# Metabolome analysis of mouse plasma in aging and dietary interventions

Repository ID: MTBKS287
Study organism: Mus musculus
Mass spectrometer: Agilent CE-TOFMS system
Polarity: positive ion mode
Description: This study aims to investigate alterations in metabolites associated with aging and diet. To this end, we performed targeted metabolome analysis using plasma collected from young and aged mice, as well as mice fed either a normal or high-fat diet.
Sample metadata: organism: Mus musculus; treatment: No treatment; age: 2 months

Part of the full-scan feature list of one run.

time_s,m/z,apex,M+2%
2206,116.996,5.9e3,-
2206,67.276,2.9e3,-
2206,164.984,2.6e3,-
2208,75.081,6.0e3,-
2210,66.756,4.0e3,-
2210,67.162,3.5e3,-
2212,55.037,9.8e3,-
2212,66.230,8.2e3,-
2213,66.498,5.1e3,-
2213,66.615,4.7e3,-
2214,162.991,2.9e3,-
2214,163.020,4.8e3,-
2214,66.879,3.5e3,-
2214,297.239,3.0e3,-
2214,64.018,3.0e3,-
2215,161.031,6.9e3,-
2216,251.109,3.2e3,-
2217,68.017,3.8e3,-
2217,64.980,3.0e3,-
2217,169.045,2.9e3,-
2218,66.983,3.2e3,-
2219,112.028,9.3e3,-
2219,253.078,7.9e3,-
2220,171.090,3.6e3,-
2220,179.079,5.2e3,-
2221,644.012,9.1e3,-
2222,385.291,2.9e3,-
2222,213.064,3.5e3,-
2223,150.564,8.6e3,-
2224,151.095,5.1e3,-
2225,107.069,4.4e3,-
2226,167.035,2.6e3,-
2228,197.087,9.2e3,-
2228,66.324,6.2e3,-
2228,205.079,2.9e3,-
2229,194.576,3.5e3,-
2229,160.052,2.8e3,-
2230,204.577,6.4e3,-
2230,174.536,2.9e3,-
2230,195.063,4.7e3,-
2230,104.041,3.3e3,-
2231,158.161,3.9e3,-
2231,239.081,3.1e3,-
2231,240.599,2.8e3,-
2232,248.086,8.1e3,-
2232,292.100,4.6e3,-
2232,97.032,3.1e3,-
2232,213.071,3.0e3,-
2232,66.230,7.0e3,-
2233,487.359,3.4e3,-
2234,240.098,8.1e3,-
2234,297.240,3.5e3,-
2234,211.567,2.7e3,-
2234,256.072,2.6e3,-
2234,256.107,2.6e3,-
2235,194.072,9.5e3,-
2235,166.042,5.9e3,-
2235,97.028,4.1e3,-
2235,167.041,2.6e3,-
2236,67.002,2.8e3,-
2236,115.254,7.0e3,-
2236,238.083,5.5e3,-
2236,66.366,5.2e3,-
2236,134.080,2.9e3,-
2237,371.112,4.9e3,-
2237,67.191,2.6e3,-
2237,149.077,2.6e3,-
2238,292.094,5.1e3,-
2238,107.073,5.0e3,-
2238,202.563,3.5e3,-
2238,217.091,3.2e3,-
2238,135.065,2.8e3,-
2238,93.349,1.1e4,-
2238,283.092,6.9e3,-
2238,290.079,6.4e3,-
2238,352.584,5.1e3,-
2238,336.105,4.5e3,-
2238,193.090,4.0e3,-
2238,205.072,3.3e3,-
2238,185.385,3.1e3,-
2238,134.084,2.8e3,-
2239,246.073,7.8e3,-
2239,126.075,6.2e3,-
2239,284.101,4.1e3,-
2239,289.094,3.9e3,-
2239,239.081,3.0e3,-
2239,250.179,3.0e3,-
2239,123.067,2.6e3,-
2240,103.039,6.4e3,-
2240,204.577,5.2e3,-
2240,275.098,2.8e3,-
2240,387.130,2.6e3,-
2240,117.043,6.7e3,-
2240,187.108,6.5e3,-
2240,163.132,6.1e3,-
2240,326.120,3.6e3,-
2240,115.477,3.2e3,-
2240,219.043,3.1e3,-
2240,282.588,2.8e3,-
2241,288.077,5.9e3,-
